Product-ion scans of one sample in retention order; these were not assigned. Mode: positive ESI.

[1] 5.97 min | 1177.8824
339.2680 ... 64, 357.2784 ... 999, 358.2817 ... 270, 359.2849 ... 30, 375.2887 ... 181, 376.2924 ... 42, 767.5797 ... 31, 785.5906 ... 162, 786.5941 ... 80

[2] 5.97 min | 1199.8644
415.2816 ... 999, 416.2848 ... 244, 417.2873 ... 35, 433.2919 ... 249, 434.2956 ... 65, 807.5729 ... 198, 808.5759 ... 98

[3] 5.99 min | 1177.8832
339.2683 ... 62, 357.2785 ... 999, 358.2818 ... 255, 375.2891 ... 166, 376.2924 ... 39, 785.5912 ... 133, 786.5948 ... 66

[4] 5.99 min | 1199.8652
413.2660 ... 34, 415.2813 ... 999, 416.2844 ... 250, 417.2870 ... 34, 433.2919 ... 253, 434.2951 ... 65, 807.5727 ... 185, 808.5759 ... 90

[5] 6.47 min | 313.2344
119.0456 ... 66, 127.0436 ... 68, 127.0755 ... 64, 136.9310 ... 66, 147.0612 ... 70, 155.1053 ... 68, 161.1356 ... 105, 181.0529 ... 69, 195.0144 ... 83, 313.2348 ... 999

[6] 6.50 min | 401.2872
95.0843 ... 10, 116.9697 ... 12, 147.1163 ... 17, 152.0772 ... 11, 187.1462 ... 14, 239.2366 ... 11, 296.2931 ... 280, 297.3019 ... 64, 331.9512 ... 11, 401.2879 ... 999

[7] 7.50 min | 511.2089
98.1055 ... 56, 155.0190 ... 77, 157.0129 ... 45, 185.0150 ... 41, 271.0868 ... 40, 330.1038 ... 40, 341.3019 ... 136, 391.1531 ... 76, 493.3241 ... 42, 511.2127 ... 999

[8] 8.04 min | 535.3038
103.0426 ... 71, 145.1072 ... 67, 173.1351 ... 69, 181.0627 ... 65, 185.0113 ... 59, 237.1001 ... 70, 250.2252 ... 68, 287.1465 ... 59, 516.7509 ... 63, 535.3017 ... 999

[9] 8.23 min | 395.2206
116.9719 ... 291, 145.0174 ... 312, 148.9613 ... 301, 170.9958 ... 224, 173.0121 ... 343, 174.9897 ... 999, 176.9892 ... 215, 177.0055 ... 401, 189.0065 ... 786, 199.0233 ... 333

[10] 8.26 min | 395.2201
130.9991 ... 370, 158.9961 ... 346, 173.0105 ... 541, 174.9906 ... 755, 176.9846 ... 335, 177.0067 ... 333, 185.0081 ... 396, 189.0059 ... 999, 191.0005 ... 383, 203.0230 ... 377

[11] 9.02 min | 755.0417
117.0921 ... 999, 157.1198 ... 380, 186.1259 ... 336, 233.1748 ... 932, 389.2480 ... 403, 447.2914 ... 399, 503.3088 ... 341, 505.3274 ... 519, 563.3715 ... 684, 736.4738 ... 329

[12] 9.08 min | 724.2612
233.1812 ... 35, 474.6554 ... 38, 542.5738 ... 33, 667.1949 ... 102, 669.2056 ... 58, 683.2333 ... 999, 684.2390 ... 392, 685.2371 ... 463, 686.2363 ... 113, 687.2238 ... 45

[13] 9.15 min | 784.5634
115.0738 ... 903, 117.0909 ... 921, 233.1725 ... 915, 389.2502 ... 810, 429.2799 ... 531, 447.3039 ... 773, 505.3307 ... 999, 563.3744 ... 974, 621.4152 ... 515, 737.5040 ... 915

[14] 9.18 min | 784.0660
175.1338 ... 999, 284.8179 ... 425, 313.1971 ... 542, 389.2556 ... 615, 447.2957 ... 460, 505.3429 ... 527, 563.3745 ... 421, 621.4185 ... 576, 679.4588 ... 470, 737.5342 ... 394

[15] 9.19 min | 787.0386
117.0904 ... 117, 175.1348 ... 119, 233.1734 ... 115, 447.2914 ... 90, 448.2981 ... 91, 505.3318 ... 156, 563.3809 ... 209, 621.4080 ... 98, 679.4719 ... 83, 787.0399 ... 999

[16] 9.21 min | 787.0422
175.1351 ... 107, 215.1482 ... 138, 233.1742 ... 114, 284.8170 ... 118, 291.2123 ... 135, 505.3319 ... 150, 621.4121 ... 133, 622.4410 ... 110, 629.9810 ... 98, 787.0428 ... 999

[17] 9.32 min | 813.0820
115.0770 ... 409, 233.1750 ... 999, 389.2535 ... 447, 447.2910 ... 562, 505.3378 ... 794, 563.3779 ... 479, 679.4619 ... 405, 737.5072 ... 410, 811.3046 ... 856, 811.5568 ... 927

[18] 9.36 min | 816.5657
115.0736 ... 231, 157.1202 ... 318, 233.1736 ... 544, 389.2531 ... 191, 429.2862 ... 214, 447.2891 ... 244, 505.3378 ... 230, 621.4186 ... 340, 795.5479 ... 200, 816.5649 ... 999

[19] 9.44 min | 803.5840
115.0749 ... 407, 117.0917 ... 470, 175.1329 ... 999, 233.1756 ... 770, 447.2971 ... 356, 496.8339 ... 281, 563.3831 ... 295, 621.4122 ... 326, 679.4644 ... 388, 738.5072 ... 286

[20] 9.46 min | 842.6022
175.1321 ... 999, 233.1768 ... 524, 389.2526 ... 372, 447.2912 ... 833, 505.3421 ... 383, 563.3763 ... 723, 621.4098 ... 598, 679.4619 ... 397, 737.5001 ... 404, 795.5433 ... 410

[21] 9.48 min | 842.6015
157.1244 ... 586, 175.1337 ... 635, 233.1741 ... 646, 389.2504 ... 516, 447.2937 ... 999, 505.3353 ... 799, 563.3813 ... 424, 621.4187 ... 722, 679.4551 ... 671, 737.5065 ... 600

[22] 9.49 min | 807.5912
117.0914 ... 642, 175.1339 ... 999, 233.1734 ... 618, 467.3069 ... 526, 496.3313 ... 478, 505.3372 ... 710, 525.3481 ... 615, 563.3795 ... 703, 583.3925 ... 643, 795.5460 ... 487

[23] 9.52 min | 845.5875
157.1022 ... 175, 175.1336 ... 340, 233.1749 ... 340, 447.2908 ... 184, 505.3383 ... 310, 621.4254 ... 235, 622.4206 ... 157, 679.4752 ... 187, 795.5448 ... 169, 845.5813 ... 999

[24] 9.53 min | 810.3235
175.1355 ... 999, 233.1761 ... 859, 415.9364 ... 613, 467.3103 ... 691, 505.3348 ... 776, 525.3530 ... 701, 563.3785 ... 731, 679.4616 ... 780, 737.5087 ... 691, 795.5407 ... 782

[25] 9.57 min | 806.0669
117.0930 ... 750, 175.1323 ... 999, 233.1760 ... 780, 389.2526 ... 483, 447.2948 ... 441, 505.3374 ... 495, 554.3717 ... 406, 563.3802 ... 665, 679.4594 ... 513, 737.4982 ... 446

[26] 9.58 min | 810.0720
117.0902 ... 955, 175.1329 ... 999, 233.1737 ... 848, 291.2162 ... 624, 389.2560 ... 738, 447.2901 ... 681, 505.3356 ... 709, 621.4225 ... 683, 670.4573 ... 663, 795.5431 ... 965

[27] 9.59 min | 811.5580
117.0897 ... 439, 175.1326 ... 379, 447.2948 ... 372, 467.3072 ... 472, 525.3492 ... 348, 641.4357 ... 387, 670.4595 ... 330, 737.5023 ... 535, 795.5494 ... 336, 811.5597 ... 999

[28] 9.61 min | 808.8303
117.0923 ... 703, 175.1319 ... 780, 233.1763 ... 897, 438.2849 ... 702, 447.2931 ... 831, 496.3293 ... 879, 505.3360 ... 999, 554.3753 ... 941, 563.3759 ... 990, 737.5088 ... 854

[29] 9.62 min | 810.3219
117.0916 ... 668, 175.1331 ... 729, 233.1741 ... 849, 496.3322 ... 692, 525.3463 ... 750, 583.3919 ... 654, 641.4351 ... 676, 679.4611 ... 697, 699.4758 ... 703, 795.5410 ... 999

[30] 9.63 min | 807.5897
117.0907 ... 759, 175.1330 ... 869, 233.1738 ... 819, 447.2944 ... 753, 525.3502 ... 713, 554.3745 ... 731, 563.3790 ... 759, 621.4199 ... 999, 699.4778 ... 743, 795.5452 ... 743

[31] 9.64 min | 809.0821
117.0906 ... 734, 157.1234 ... 611, 175.1324 ... 982, 233.1738 ... 753, 447.2976 ... 999, 563.3781 ... 687, 583.3923 ... 704, 621.4116 ... 549, 737.5032 ... 573, 795.5416 ... 797

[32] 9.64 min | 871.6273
157.1219 ... 464, 175.1332 ... 999, 233.1755 ... 888, 389.2523 ... 576, 447.2896 ... 932, 505.3396 ... 869, 563.3810 ... 815, 621.4229 ... 841, 679.4672 ... 602, 853.5953 ... 508

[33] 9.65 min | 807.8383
117.0911 ... 999, 175.1326 ... 730, 233.1734 ... 692, 389.2519 ... 702, 467.3113 ... 906, 496.3306 ... 659, 505.3339 ... 730, 554.3737 ... 669, 621.4186 ... 653, 795.5447 ... 759

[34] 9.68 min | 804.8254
117.0914 ... 779, 175.1324 ... 999, 233.1757 ... 798, 389.2521 ... 509, 447.2944 ... 919, 505.3387 ... 654, 563.3746 ... 703, 583.3958 ... 446, 621.4211 ... 506, 679.4625 ... 583

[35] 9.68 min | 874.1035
117.0898 ... 187, 175.1304 ... 214, 389.2499 ... 285, 447.2932 ... 231, 563.3790 ... 276, 621.4169 ... 182, 679.4630 ... 244, 795.5417 ... 197, 853.5868 ... 200, 874.1038 ... 999

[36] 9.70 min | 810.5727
117.0914 ... 687, 175.1324 ... 826, 233.1750 ... 999, 447.2948 ... 685, 505.3341 ... 785, 554.3749 ... 779, 563.3786 ... 703, 621.4187 ... 702, 699.4780 ... 687, 737.5018 ... 764

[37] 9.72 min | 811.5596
175.1332 ... 400, 186.1239 ... 389, 233.1744 ... 349, 467.3092 ... 465, 525.3497 ... 378, 554.3704 ... 322, 563.3766 ... 378, 583.3953 ... 371, 679.4606 ... 325, 811.5601 ... 999

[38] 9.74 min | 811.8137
117.0914 ... 617, 175.1337 ... 588, 233.1753 ... 600, 496.3315 ... 600, 505.3371 ... 674, 525.3505 ... 784, 641.4382 ... 622, 737.5049 ... 564, 795.5425 ... 633, 811.8107 ... 999

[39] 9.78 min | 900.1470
389.2515 ... 640, 447.2966 ... 999, 505.3331 ... 527, 563.3766 ... 532, 621.4214 ... 488, 622.4210 ... 474, 679.4642 ... 842, 795.5453 ... 871, 853.5820 ... 676, 854.5974 ... 450

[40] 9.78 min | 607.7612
175.1310 ... 353, 284.8120 ... 429, 313.1960 ... 346, 389.2557 ... 831, 409.2652 ... 397, 438.2904 ... 458, 447.2920 ... 921, 495.8293 ... 349, 505.3381 ... 999, 563.3805 ... 629

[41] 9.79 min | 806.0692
117.0903 ... 669, 175.1335 ... 975, 233.1747 ... 999, 447.2921 ... 881, 505.3375 ... 691, 525.3515 ... 554, 621.4188 ... 659, 679.4607 ... 716, 737.5035 ... 827, 795.5468 ... 837

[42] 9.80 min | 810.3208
117.0910 ... 911, 175.1318 ... 933, 233.1763 ... 976, 438.2880 ... 816, 496.3297 ... 879, 505.3369 ... 960, 525.3511 ... 762, 554.3705 ... 833, 737.5052 ... 999, 795.5482 ... 844

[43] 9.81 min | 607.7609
244.1685 ... 779, 380.2482 ... 583, 389.2435 ... 999, 438.2928 ... 705, 447.2910 ... 788, 448.2933 ... 725, 467.3051 ... 696, 505.3318 ... 752, 506.3447 ... 663, 563.3619 ... 461

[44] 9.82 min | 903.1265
117.0897 ... 126, 175.1342 ... 125, 447.2920 ... 222, 505.3376 ... 182, 563.3748 ... 139, 621.4256 ... 232, 679.4635 ... 266, 737.5063 ... 126, 738.5106 ... 120, 903.1236 ... 999

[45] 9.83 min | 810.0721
117.0913 ... 746, 233.1760 ... 952, 438.2892 ... 999, 447.2961 ... 820, 467.3079 ... 889, 496.3311 ... 835, 525.3505 ... 744, 554.3709 ... 798, 737.5012 ... 876, 795.5457 ... 747

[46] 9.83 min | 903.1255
117.0908 ... 305, 157.1230 ... 179, 175.1371 ... 187, 233.1749 ... 170, 447.2931 ... 275, 621.4151 ... 175, 737.4988 ... 143, 738.5015 ... 160, 795.5387 ... 215, 903.1268 ... 999

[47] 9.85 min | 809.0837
175.1328 ... 923, 233.1758 ... 916, 438.2884 ... 878, 447.2932 ... 841, 467.3105 ... 999, 496.3313 ... 816, 554.3741 ... 760, 641.4350 ... 767, 679.4611 ... 826, 795.5461 ... 860

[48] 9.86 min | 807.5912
175.1328 ... 862, 233.1754 ... 869, 447.2931 ... 832, 467.3086 ... 799, 496.3301 ... 874, 525.3525 ... 815, 563.3774 ... 895, 641.4369 ... 783, 737.5026 ... 968, 795.5461 ... 999

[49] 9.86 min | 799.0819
115.0751 ... 463, 117.0920 ... 975, 157.1228 ... 546, 175.1335 ... 999, 233.1751 ... 766, 291.2163 ... 272, 505.3404 ... 283, 563.3782 ... 267, 737.5013 ... 288, 795.5345 ... 331

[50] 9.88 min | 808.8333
117.0903 ... 829, 175.1331 ... 965, 186.1240 ... 788, 233.1750 ... 999, 447.2950 ... 764, 467.3108 ... 817, 505.3343 ... 746, 554.3751 ... 737, 563.3778 ... 791, 795.5486 ... 916

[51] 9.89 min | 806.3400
117.0903 ... 632, 175.1339 ... 999, 233.1750 ... 877, 447.2937 ... 775, 563.3740 ... 650, 612.4130 ... 545, 621.4182 ... 656, 679.4630 ... 571, 737.5012 ... 650, 795.5453 ... 635

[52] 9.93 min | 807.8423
117.0911 ... 834, 175.1331 ... 843, 409.2663 ... 696, 447.2918 ... 762, 467.3087 ... 684, 496.3312 ... 751, 525.3522 ... 999, 554.3723 ... 826, 583.3934 ... 706, 679.4634 ... 774

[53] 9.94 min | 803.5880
115.0751 ... 397, 117.0923 ... 539, 175.1320 ... 999, 233.1758 ... 778, 291.2169 ... 367, 447.2940 ... 406, 505.3369 ... 532, 621.4213 ... 468, 679.4609 ... 382, 795.5410 ... 400

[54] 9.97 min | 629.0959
351.2216 ... 78, 409.2737 ... 114, 447.2934 ... 231, 448.2935 ... 62, 496.3328 ... 75, 505.3416 ... 61, 506.3345 ... 83, 563.3724 ... 108, 621.4299 ... 80, 629.0928 ... 999

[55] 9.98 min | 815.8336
117.0905 ... 999, 175.1342 ... 560, 233.1746 ... 585, 447.2932 ... 244, 525.3555 ... 309, 621.4097 ... 277, 795.5521 ... 252, 812.0627 ... 360, 812.3145 ... 268, 812.5610 ... 260

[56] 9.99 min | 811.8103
117.0912 ... 537, 409.2661 ... 623, 438.2893 ... 554, 467.3091 ... 565, 496.3306 ... 667, 554.3748 ... 531, 583.3948 ... 681, 641.4366 ... 632, 699.4793 ... 605, 811.8119 ... 999

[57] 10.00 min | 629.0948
117.0902 ... 113, 190.9003 ... 96, 389.2503 ... 180, 409.2641 ... 146, 429.2881 ... 91, 438.2852 ... 97, 447.2987 ... 262, 505.3285 ... 162, 621.4358 ... 116, 629.0928 ... 999

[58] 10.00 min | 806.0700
117.0902 ... 865, 175.1332 ... 999, 233.1749 ... 912, 447.2940 ... 697, 467.3104 ... 533, 505.3344 ... 633, 563.3776 ... 758, 621.4191 ... 579, 679.4633 ... 667, 795.5462 ... 639

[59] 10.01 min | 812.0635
409.2651 ... 795, 467.3104 ... 993, 496.3301 ... 958, 525.3505 ... 932, 554.3736 ... 999, 583.3924 ... 828, 612.4120 ... 840, 641.4344 ... 853, 699.9755 ... 803, 812.0580 ... 979

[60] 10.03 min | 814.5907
117.0922 ... 81, 175.1336 ... 85, 233.1730 ... 160, 811.0547 ... 225, 811.3055 ... 511, 811.5599 ... 999, 811.8115 ... 452, 812.0601 ... 255, 812.3065 ... 216, 812.5590 ... 96

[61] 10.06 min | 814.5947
175.1342 ... 107, 233.1760 ... 152, 795.5463 ... 79, 811.0620 ... 251, 811.3080 ... 743, 811.5588 ... 999, 811.8138 ... 519, 812.0639 ... 322, 812.3153 ... 238, 812.5674 ... 107

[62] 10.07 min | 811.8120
409.2673 ... 535, 438.2895 ... 547, 467.3102 ... 486, 496.3308 ... 599, 525.3505 ... 513, 554.3716 ... 689, 583.3915 ... 527, 612.4124 ... 571, 641.4362 ... 578, 811.8111 ... 999

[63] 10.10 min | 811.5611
467.3106 ... 392, 496.3285 ... 474, 525.3496 ... 587, 583.3909 ... 433, 612.4154 ... 464, 641.4369 ... 448, 670.4548 ... 445, 679.4646 ... 396, 737.5056 ... 399, 811.5601 ... 999

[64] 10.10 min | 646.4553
313.1993 ... 365, 371.2457 ... 460, 389.2506 ... 631, 409.2635 ... 346, 447.2903 ... 708, 467.3114 ... 505, 496.3357 ... 433, 505.3372 ... 835, 563.3765 ... 694, 621.4183 ... 999

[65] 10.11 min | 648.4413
389.2506 ... 134, 447.2931 ... 283, 467.3116 ... 116, 496.3304 ... 116, 505.3353 ... 131, 506.3397 ... 120, 563.3696 ... 182, 564.3770 ... 129, 621.4146 ... 300, 648.4390 ... 999

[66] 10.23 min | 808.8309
117.0911 ... 999, 175.1335 ... 922, 438.2889 ... 924, 447.2954 ... 848, 467.3101 ... 814, 496.3309 ... 919, 525.3525 ... 879, 554.3729 ... 981, 583.3942 ... 898, 795.5455 ... 830

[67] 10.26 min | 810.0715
117.0909 ... 733, 186.1239 ... 799, 438.2886 ... 766, 496.3303 ... 999, 505.3349 ... 755, 525.3524 ... 956, 554.3727 ... 833, 583.3938 ... 770, 612.4149 ... 734, 795.5457 ... 816

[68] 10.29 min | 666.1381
233.1759 ... 549, 380.2404 ... 504, 389.2533 ... 530, 390.2511 ... 522, 438.2881 ... 465, 447.2936 ... 911, 467.3075 ... 756, 505.3356 ... 999, 563.3759 ... 605, 621.4212 ... 946

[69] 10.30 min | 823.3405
117.0901 ... 999, 157.1250 ... 625, 233.1754 ... 876, 447.2943 ... 685, 505.3388 ... 855, 525.3560 ... 649, 563.3754 ... 920, 612.4122 ... 757, 621.4200 ... 674, 679.4606 ... 672

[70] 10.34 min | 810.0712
409.2673 ... 689, 438.2882 ... 806, 447.2943 ... 792, 496.3289 ... 865, 525.3511 ... 999, 554.3738 ... 716, 583.3933 ... 879, 612.4127 ... 861, 641.4373 ... 751, 670.4544 ... 742

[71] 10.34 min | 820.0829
117.0923 ... 581, 157.1247 ... 419, 175.1332 ... 999, 233.1766 ... 656, 496.3290 ... 537, 505.3327 ... 424, 525.8528 ... 479, 670.4642 ... 381, 737.5023 ... 485, 795.5384 ... 504

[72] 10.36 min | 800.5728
117.0919 ... 395, 157.1215 ... 415, 175.1335 ... 910, 233.1748 ... 999, 487.3224 ... 322, 505.3379 ... 382, 621.4183 ... 275, 679.4659 ... 299, 699.4814 ... 372, 737.5032 ... 278

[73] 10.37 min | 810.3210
438.2879 ... 744, 467.3109 ... 631, 496.3308 ... 879, 505.3353 ... 715, 525.3534 ... 883, 554.3723 ... 999, 583.3952 ... 750, 612.4138 ... 803, 641.4341 ... 718, 795.5474 ... 759

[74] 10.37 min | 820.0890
117.0918 ... 802, 175.1329 ... 999, 233.1762 ... 785, 291.2187 ... 392, 447.2937 ... 391, 496.3316 ... 448, 505.3394 ... 471, 525.3527 ... 411, 563.3789 ... 404, 621.4153 ... 433

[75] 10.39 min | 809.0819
175.1328 ... 961, 467.3082 ... 955, 496.3301 ... 982, 525.3499 ... 910, 554.3710 ... 999, 583.3918 ... 961, 612.4152 ... 965, 641.4339 ... 897, 699.4774 ... 977, 795.5435 ... 877

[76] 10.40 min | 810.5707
186.1235 ... 748, 438.2888 ... 936, 467.3090 ... 842, 496.3294 ... 999, 525.3499 ... 924, 554.3719 ... 914, 583.3916 ... 942, 612.4160 ... 787, 641.4344 ... 877, 795.5467 ... 780

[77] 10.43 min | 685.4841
186.1210 ... 278, 313.2012 ... 305, 389.2533 ... 410, 438.2916 ... 413, 447.2949 ... 999, 467.3068 ... 624, 505.3342 ... 551, 563.3750 ... 420, 621.4139 ... 529, 679.4612 ... 597

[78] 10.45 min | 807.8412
175.1327 ... 765, 186.1241 ... 793, 233.1748 ... 894, 438.2878 ... 785, 467.3080 ... 805, 505.3358 ... 745, 525.3495 ... 868, 554.3721 ... 999, 612.4138 ... 733, 641.4360 ... 843

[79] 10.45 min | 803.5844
117.0917 ... 639, 175.1345 ... 597, 233.1751 ... 999, 291.2172 ... 415, 447.2956 ... 345, 505.3340 ... 399, 621.4153 ... 508, 679.4595 ... 449, 737.5027 ... 336, 795.5441 ... 369

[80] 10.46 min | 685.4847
175.1349 ... 354, 233.1745 ... 312, 389.2532 ... 481, 409.2626 ... 325, 438.2870 ... 326, 447.2921 ... 999, 563.3793 ... 376, 621.4272 ... 450, 679.4487 ... 344, 682.8705 ... 329

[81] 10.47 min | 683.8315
117.0911 ... 460, 175.1338 ... 643, 380.2392 ... 410, 389.2547 ... 999, 409.2673 ... 487, 447.2927 ... 300, 505.3322 ... 560, 563.3798 ... 385, 621.4235 ... 497, 679.4665 ... 562

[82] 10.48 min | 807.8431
175.1327 ... 999, 233.1759 ... 839, 438.2867 ... 844, 496.3285 ... 806, 505.3365 ... 819, 525.3515 ... 857, 554.3738 ... 867, 612.4141 ... 802, 641.4338 ... 948, 795.5437 ... 840

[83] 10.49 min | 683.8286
331.2059 ... 793, 380.2458 ... 933, 389.2508 ... 999, 447.2954 ... 837, 467.3121 ... 500, 505.3406 ... 906, 563.3842 ... 966, 621.4171 ... 518, 679.4633 ... 667, 680.4614 ... 489

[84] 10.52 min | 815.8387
115.0746 ... 406, 157.1241 ... 371, 175.1316 ... 467, 233.1766 ... 504, 438.2883 ... 351, 447.2941 ... 384, 699.4775 ... 331, 811.7979 ... 328, 812.0654 ... 999, 812.3116 ... 325

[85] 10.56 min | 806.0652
117.0906 ... 658, 175.1331 ... 972, 233.1748 ... 999, 447.2954 ... 711, 505.3366 ... 609, 525.3537 ... 594, 621.4204 ... 765, 679.4613 ... 670, 737.5046 ... 636, 795.5465 ... 628

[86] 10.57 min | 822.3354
117.0914 ... 999, 175.1320 ... 722, 233.1749 ... 481, 438.2859 ... 439, 447.2898 ... 442, 612.4198 ... 431, 621.4158 ... 473, 679.4606 ... 382, 737.4989 ... 592, 795.5475 ... 378

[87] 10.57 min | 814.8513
117.0905 ... 69, 175.1337 ... 62, 670.4601 ... 63, 811.0598 ... 381, 811.3093 ... 512, 811.5612 ... 999, 811.8123 ... 762, 812.0609 ... 475, 812.3141 ... 216, 812.5641 ... 93

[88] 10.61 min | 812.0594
409.2680 ... 956, 438.2896 ... 840, 467.3098 ... 923, 496.3291 ... 799, 525.3479 ... 999, 554.3707 ... 877, 583.3938 ... 923, 612.4153 ... 925, 641.4387 ... 837, 670.4576 ... 844

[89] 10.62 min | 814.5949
554.3740 ... 75, 583.3867 ... 48, 728.5008 ... 49, 811.0552 ... 183, 811.3092 ... 664, 811.5588 ... 999, 811.8103 ... 481, 812.0592 ... 384, 812.3163 ... 221, 812.5596 ... 132

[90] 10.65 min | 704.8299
158.9630 ... 528, 389.2502 ... 711, 409.7733 ... 879, 447.2944 ... 939, 448.2914 ... 505, 496.3284 ... 544, 554.3766 ... 556, 563.3666 ... 999, 603.4133 ... 560, 703.2609 ... 593

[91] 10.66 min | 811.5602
409.2673 ... 491, 438.2882 ... 619, 467.3094 ... 536, 496.3303 ... 557, 525.3497 ... 624, 554.3731 ... 578, 583.3935 ... 577, 612.4134 ... 552, 670.4545 ... 519, 811.5599 ... 999

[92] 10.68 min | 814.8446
117.0897 ... 85, 175.1310 ... 98, 233.1759 ... 99, 447.2953 ... 87, 811.0599 ... 334, 811.3094 ... 581, 811.5568 ... 999, 811.8120 ... 927, 812.0632 ... 496, 812.3098 ... 199

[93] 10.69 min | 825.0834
117.0918 ... 758, 175.1315 ... 821, 505.3336 ... 617, 621.4188 ... 533, 641.4327 ... 629, 670.4522 ... 530, 737.5059 ... 506, 811.3168 ... 999, 811.5543 ... 649, 822.5556 ... 812

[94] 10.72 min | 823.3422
117.0904 ... 805, 175.1317 ... 999, 186.1238 ... 530, 233.1753 ... 662, 447.2913 ... 612, 496.3274 ... 570, 525.3552 ... 556, 583.3878 ... 519, 612.4160 ... 525, 670.9516 ... 540

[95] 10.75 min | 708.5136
439.2042 ... 202, 495.2675 ... 870, 496.2708 ... 266, 551.3270 ... 999, 552.3329 ... 374, 607.3908 ... 910, 608.3941 ... 369, 663.4543 ... 658, 664.4587 ... 335, 706.4763 ... 114

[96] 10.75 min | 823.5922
117.0921 ... 678, 175.1330 ... 999, 233.1740 ... 648, 409.2660 ... 556, 447.2911 ... 633, 467.8080 ... 561, 525.3435 ... 490, 563.3771 ... 548, 679.4650 ... 482, 796.5528 ... 435

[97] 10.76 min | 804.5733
115.0757 ... 422, 117.0903 ... 694, 175.1321 ... 999, 233.1754 ... 995, 505.3358 ... 620, 563.3770 ... 558, 621.4158 ... 520, 679.4622 ... 479, 737.5071 ... 529, 795.5435 ... 482

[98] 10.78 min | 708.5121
439.1978 ... 253, 495.2667 ... 999, 496.2721 ... 220, 551.3295 ... 814, 552.3281 ... 304, 607.3929 ... 641, 608.3981 ... 357, 609.4015 ... 104, 663.4533 ... 530, 664.4591 ... 292

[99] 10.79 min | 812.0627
233.1753 ... 693, 438.2866 ... 786, 447.2965 ... 704, 467.3084 ... 825, 496.3286 ... 705, 505.3356 ... 697, 525.3506 ... 999, 554.3707 ... 872, 583.3958 ... 898, 641.4372 ... 934

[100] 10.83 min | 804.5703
115.0758 ... 405, 117.0905 ... 999, 175.1334 ... 624, 233.1740 ... 630, 447.2941 ... 519, 505.3362 ... 465, 563.3809 ... 325, 621.4227 ... 336, 679.4631 ... 337, 737.5048 ... 363

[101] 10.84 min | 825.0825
175.1332 ... 999, 447.2955 ... 738, 496.3250 ... 673, 505.3340 ... 757, 525.3532 ... 782, 563.3766 ... 587, 737.5086 ... 627, 795.5484 ... 636, 811.3084 ... 571, 811.5566 ... 671

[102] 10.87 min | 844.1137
115.0761 ... 257, 117.0919 ... 428, 175.1331 ... 387, 233.1748 ... 999, 291.2163 ... 318, 409.2639 ... 219, 525.3473 ... 208, 563.3711 ... 354, 737.5084 ... 211, 811.5665 ... 239

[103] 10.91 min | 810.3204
186.1246 ... 840, 233.1747 ... 836, 447.2952 ... 999, 505.3357 ... 866, 525.3522 ... 927, 554.3728 ... 883, 583.3954 ... 845, 612.4144 ... 936, 670.4567 ... 799, 795.5477 ... 875

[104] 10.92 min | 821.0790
117.0911 ... 999, 175.1333 ... 683, 233.1741 ... 907, 447.2935 ... 878, 505.3303 ... 648, 554.3730 ... 561, 563.3784 ... 658, 679.4618 ... 704, 737.5065 ... 567, 795.5468 ... 723

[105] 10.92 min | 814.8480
233.1726 ... 106, 525.3502 ... 95, 679.4572 ... 128, 811.0600 ... 193, 811.3096 ... 711, 811.5578 ... 999, 811.8110 ... 960, 812.0571 ... 407, 812.3105 ... 217, 812.5643 ... 173

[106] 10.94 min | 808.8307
117.0915 ... 999, 175.1325 ... 982, 233.1765 ... 811, 438.2878 ... 875, 447.2955 ... 761, 496.3293 ... 877, 525.3502 ... 839, 554.3737 ... 838, 612.4146 ... 766, 795.5438 ... 832

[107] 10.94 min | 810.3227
186.1237 ... 764, 233.1751 ... 794, 438.2896 ... 806, 447.2930 ... 841, 505.3354 ... 896, 525.3516 ... 999, 554.3724 ... 922, 583.3918 ... 999, 612.4136 ... 854, 795.5453 ... 971

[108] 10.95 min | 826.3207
175.1335 ... 860, 233.1726 ... 912, 438.2876 ... 894, 447.2941 ... 880, 554.8762 ... 834, 612.4083 ... 901, 641.4357 ... 802, 670.4498 ... 859, 795.5439 ... 832, 826.3226 ... 999

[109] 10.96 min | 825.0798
117.0901 ... 834, 175.1338 ... 605, 233.1749 ... 999, 409.2682 ... 604, 438.2876 ... 692, 525.3535 ... 850, 563.3761 ... 702, 621.4199 ... 832, 641.4333 ... 688, 679.4592 ... 623

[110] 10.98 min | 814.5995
117.0926 ... 118, 175.1315 ... 166, 621.4182 ... 86, 811.0549 ... 392, 811.3112 ... 715, 811.5581 ... 999, 811.8154 ... 704, 812.0612 ... 487, 812.3062 ... 290, 812.5659 ... 107

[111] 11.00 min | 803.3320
115.0773 ... 317, 117.0918 ... 726, 175.1343 ... 591, 233.1747 ... 999, 291.2177 ... 272, 447.2924 ... 322, 563.3831 ... 337, 670.4607 ... 277, 737.5026 ... 296, 795.5457 ... 337

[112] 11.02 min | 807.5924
117.0900 ... 700, 175.1324 ... 999, 233.1748 ... 674, 438.2891 ... 670, 447.2949 ... 763, 467.3091 ... 601, 554.3706 ... 618, 563.3782 ... 661, 679.4614 ... 608, 795.5441 ... 598

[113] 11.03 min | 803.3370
117.0919 ... 469, 157.1231 ... 227, 175.1325 ... 999, 233.1763 ... 510, 291.2180 ... 455, 505.3346 ... 444, 563.3784 ... 380, 621.4208 ... 399, 679.4559 ... 389, 737.5096 ... 214

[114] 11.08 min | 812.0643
438.2887 ... 916, 447.2924 ... 801, 467.8102 ... 822, 496.3318 ... 855, 525.3547 ... 977, 554.3713 ... 999, 583.3934 ... 978, 670.4583 ... 916, 699.4753 ... 811, 795.5441 ... 851

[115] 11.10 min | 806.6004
117.0916 ... 590, 175.1329 ... 803, 233.1758 ... 999, 447.2946 ... 617, 505.3363 ... 626, 563.3782 ... 744, 612.4126 ... 631, 679.4635 ... 602, 737.5027 ... 589, 795.5476 ... 572

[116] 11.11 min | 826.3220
175.1335 ... 742, 438.2892 ... 653, 447.2920 ... 590, 554.3735 ... 559, 583.3926 ... 509, 621.4229 ... 628, 641.4383 ... 486, 670.4539 ... 484, 737.5049 ... 597, 826.3235 ... 999

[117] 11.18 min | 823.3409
117.0901 ... 838, 175.1332 ... 880, 233.1748 ... 999, 447.2939 ... 731, 467.3096 ... 721, 505.3335 ... 722, 525.3535 ... 693, 583.3932 ... 632, 737.5041 ... 774, 795.5450 ... 863

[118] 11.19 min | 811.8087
233.1765 ... 591, 447.2950 ... 597, 467.3069 ... 632, 525.3488 ... 724, 554.3732 ... 800, 583.3908 ... 731, 612.4144 ... 661, 641.4359 ... 695, 699.4774 ... 566, 811.8096 ... 999

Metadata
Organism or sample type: Mus musculus
Acquired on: impact
Sample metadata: material: caecum tissue; method: C18 RP-UHPLC, Bruker Maxis Impact, positive ESI; extract: methanol-water (1:1); health: healthy
Study: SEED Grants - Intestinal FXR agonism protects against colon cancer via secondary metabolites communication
